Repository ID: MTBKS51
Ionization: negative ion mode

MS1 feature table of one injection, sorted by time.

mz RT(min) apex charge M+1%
100.932 10.98 2.2e1 - -
145.935 10.98 8.3e0 - -
168.838 10.99 5.1e1 - -
180.856 10.99 1.4e1 - -
163.867 10.99 7.3e0 - -
162.839 11.01 6.0e1 - -
137.009 11.01 3.1e1 - -
201.802 11.01 1.4e1 - -
117.927 11.02 2.2e1 - -
176.823 11.02 1.1e1 - -
159.869 11.02 8.8e0 - -
162.982 11.03 1.2e1 - -
100.927 11.04 1.7e1 - -
164.841 11.05 2.5e1 - -
405.271 11.06 1.8e1 - -
141.868 11.06 1.5e1 - -
513.314 11.06 1.0e1 - -
160.843 11.08 6.5e1 - -
140.865 11.08 9.1e0 - -
100.935 11.09 1.6e1 - -
265.148 11.09 2.9e1 - -
405.263 11.10 1.8e1 - -
328.753 11.11 7.1e0 - -
316.727 11.12 1.3e1 - -
138.868 11.13 1.3e1 - -
178.977 11.14 7.8e0 - -
164.837 11.16 2.9e1 - -
174.827 11.17 3.0e1 - -
146.937 11.17 1.1e1 - -
405.271 11.18 2.1e1 - -
135.907 11.19 1.0e1 - -
159.866 11.19 9.1e0 - -
129.866 11.20 8.1e0 - -
134.877 11.20 2.8e1 - -
112.988 11.20 1.0e1 - -
127.873 11.21 2.2e1 - -
102.947 11.22 1.8e1 - -
141.869 11.23 1.7e1 - -
174.830 11.24 3.7e1 - -
339.195 11.25 1.3e1 - -
179.840 11.25 1.0e1 - -
115.920 11.26 4.8e1 - -
136.873 11.26 2.7e1 - -
201.809 11.26 1.3e1 - -
138.872 11.26 1.6e1 - -
145.927 11.26 7.1e0 - -
173.870 11.28 1.1e1 - -
100.933 11.29 3.0e1 - -
505.255 11.31 1.7e1 - -
183.011 11.31 1.0e1 - -
153.872 11.31 7.7e0 - -
162.840 11.32 6.8e1 - -
174.828 11.34 3.3e1 - -
559.308 11.35 1.1e1 - -
151.874 11.35 7.1e0 - -
117.928 11.36 2.1e1 - -
161.863 11.36 1.8e1 - -
199.804 11.37 5.0e1 - -
168.837 11.37 5.0e1 - -
122.894 11.37 1.1e1 - -
134.877 11.39 2.6e1 - -
164.838 11.40 2.6e1 - -
159.873 11.40 1.0e1 - -
199.807 11.41 4.6e1 - -
138.870 11.41 2.3e1 - -
267.140 11.41 8.7e0 - -
485.279 11.42 1.4e1 - -
233.160 11.42 7.6e0 - -
208.828 11.42 8.1e0 - -
405.266 11.43 2.4e1 - -
206.827 11.43 9.1e0 - -
118.992 11.43 9.1e0 - -
174.828 11.44 2.9e1 - -
137.010 11.44 2.2e1 - -
160.842 11.45 6.6e1 - -
316.730 11.45 1.0e1 - -
297.732 11.45 7.1e0 - -
505.263 11.47 1.3e1 - -
176.835 11.48 1.7e1 - -
136.877 11.48 3.3e1 - -
339.201 11.49 1.3e1 - -
162.980 11.49 9.2e0 - -
103.919 11.49 9.2e0 - -
101.940 11.50 8.1e0 - -
125.873 11.51 3.9e1 - -
161.864 11.53 1.6e1 - -
559.310 11.53 1.0e1 - -
314.726 11.53 9.2e0 - -
100.931 11.53 2.1e1 - -
279.167 11.54 1.4e1 - -
135.901 11.54 1.1e1 - -
143.863 11.54 1.1e1 - -
134.891 11.55 3.6e1 - -
182.868 11.55 1.1e1 - -
118.935 11.55 9.1e0 - -
405.259 11.56 2.5e1 - -
699.311 11.57 1.1e1 - -
114.939 11.58 1.4e1 - -
199.854 11.58 7.7e0 - -
146.941 11.59 8.8e0 - -
141.865 11.59 1.3e1 - -
199.805 11.60 4.9e1 - -
653.384 11.60 1.4e1 - -
178.860 11.61 1.2e1 - -
339.201 11.61 1.0e1 - -
103.916 11.62 1.0e1 - -
206.971 11.62 1.0e1 - -
125.875 11.63 3.3e1 1 15
100.931 11.63 2.0e1 - -
176.828 11.63 1.6e1 - -
506.267 11.64 7.1e0 - -
297.150 11.64 2.8e1 - -
162.981 11.65 8.1e0 - -
127.871 11.66 3.1e1 - -
138.871 11.66 1.9e1 - -
102.945 11.66 1.6e1 - -
114.934 11.66 1.2e1 - -
177.852 11.67 8.0e0 - -
146.938 11.68 1.0e1 - -
164.836 11.69 2.3e1 - -
161.866 11.69 1.2e1 - -
176.832 11.70 1.8e1 - -
101.934 11.71 8.1e0 - -
183.014 11.72 1.1e1 - -
277.142 11.72 8.1e0 - -
134.884 11.73 3.5e1 - -
100.935 11.73 1.6e1 - -
141.870 11.73 1.6e1 - -
168.838 11.74 5.7e1 - -
112.988 11.74 1.1e1 - -
208.825 11.74 9.1e0 - -
163.862 11.74 8.5e0 - -
160.842 11.75 6.4e1 - -
125.873 11.75 3.9e1 - -
122.892 11.75 8.8e0 - -
206.972 11.76 9.8e0 - -
320.720 11.76 7.1e0 - -
168.835 11.77 5.9e1 - -
134.986 11.79 1.0e1 - -
197.807 11.80 6.9e1 - -
206.820 11.80 1.0e1 - -
199.855 11.80 1.3e1 - -
267.149 11.80 1.2e1 - -
136.876 11.81 4.0e1 - -
117.928 11.81 2.1e1 - -
102.949 11.81 1.5e1 - -
180.861 11.81 1.1e1 - -
136.899 11.82 1.4e1 - -
653.374 11.82 1.1e1 - -
112.980 11.82 9.2e0 - -
174.832 11.83 3.2e1 - -
405.264 11.83 2.4e1 1 29
176.828 11.86 1.5e1 - -
316.733 11.86 1.5e1 - -
137.011 11.88 2.3e1 - -
141.867 11.88 1.4e1 - -
195.811 11.89 6.0e1 - -
117.928 11.89 2.0e1 - -
140.871 11.90 1.9e1 - -
162.981 11.90 8.1e0 - -
134.889 11.94 3.8e1 - -
101.933 11.94 7.1e0 - -
206.824 11.95 8.1e0 - -
405.268 11.97 2.8e1 - -
540.329 11.97 8.1e0 - -
316.742 11.98 8.8e0 - -
197.806 11.99 7.1e1 - -
143.870 11.99 1.0e1 - -
485.290 12.00 3.2e1 - -
138.872 12.00 2.9e1 - -
164.836 12.00 2.0e1 - -
293.185 12.01 7.1e0 - -
195.813 12.02 5.8e1 - -
102.947 12.02 1.2e1 - -
118.928 12.02 9.1e0 - -
325.185 12.02 7.1e0 - -
114.935 12.03 1.1e1 - -
136.876 12.04 4.3e1 - -
125.874 12.04 2.9e1 - -
176.824 12.04 1.3e1 - -
206.824 12.04 8.1e0 - -
137.008 12.05 2.9e1 - -
140.869 12.05 1.1e1 - -
318.719 12.07 9.5e0 - -
151.874 12.08 7.1e0 - -
163.869 12.09 1.1e1 - -
100.936 12.10 2.1e1 - -
311.163 12.10 1.3e1 - -
173.829 12.10 1.0e1 - -
199.805 12.11 4.2e1 - -
174.830 12.13 4.4e1 - -
195.808 12.13 4.8e1 - -
206.975 12.14 9.1e0 - -
207.835 12.15 9.1e0 - -
114.936 12.16 1.3e1 - -
445.241 12.17 2.0e1 - -
174.826 12.18 4.4e1 - -
117.925 12.18 1.2e1 - -
128.879 12.19 7.1e0 - -
183.015 12.19 1.0e1 - -
